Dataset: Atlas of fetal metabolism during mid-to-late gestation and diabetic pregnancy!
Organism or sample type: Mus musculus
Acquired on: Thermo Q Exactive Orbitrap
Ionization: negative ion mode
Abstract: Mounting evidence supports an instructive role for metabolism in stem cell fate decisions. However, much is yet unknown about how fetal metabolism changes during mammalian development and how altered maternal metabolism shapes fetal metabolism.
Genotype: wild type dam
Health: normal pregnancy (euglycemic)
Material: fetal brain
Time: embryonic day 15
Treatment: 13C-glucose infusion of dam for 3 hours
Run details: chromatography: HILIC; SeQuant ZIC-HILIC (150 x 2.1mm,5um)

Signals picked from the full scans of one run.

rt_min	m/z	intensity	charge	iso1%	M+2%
10.48	79.956	2.5e4	-	-	-
10.48	339.026	2.3e4	-	-	-
10.48	192.909	2.3e4	-	-	-
10.48	238.900	2.1e4	-	-	-
10.55	196.930	1.1e5	-	-	-
10.55	195.926	1.0e5	-	-	-
10.55	96.933	5.9e4	-	-	-
10.55	96.948	5.6e4	-	-	-
10.55	152.916	5.2e4	-	-	-
10.55	275.017	5.1e4	-	-	-
10.55	96.962	4.2e4	-	-	-
10.55	395.087	3.4e4	-	-	-
10.55	539.982	2.7e4	-	-	-
10.55	276.020	2.0e4	-	-	-
10.55	277.023	1.7e4	-	-	-
10.55	278.027	1.4e4	-	-	-
10.55	122.023	1.2e4	-	-	-
10.55	148.060	1.2e4	-	-	-
10.55	113.059	1.1e4	-	-	-
10.61	289.990	2.0e5	-	-	-
10.61	252.959	7.3e4	-	-	-
10.61	602.900	7.0e4	1	26	-
10.61	580.926	5.4e4	-	-	-
10.61	542.928	3.8e4	1	33	-
10.61	96.948	3.3e4	-	-	-
10.61	486.973	3.2e4	-	-	-
10.61	254.991	3.1e4	-	-	-
10.61	240.976	2.9e4	-	-	-
10.61	487.977	2.5e4	-	-	-
10.61	505.433	2.5e4	-	-	-
10.61	300.944	2.2e4	-	-	-
10.61	548.893	1.4e4	-	-	-
10.61	126.029	1.2e4	-	-	-
10.61	142.995	1.2e4	-	-	-
10.66	130.021	2.1e5	-	-	-
10.66	372.970	2.1e5	1	33	-
10.66	176.018	1.9e5	-	-	-
10.66	190.989	1.9e5	-	-	-
10.66	191.046	1.8e5	-	-	-
10.66	191.087	1.7e5	-	-	-
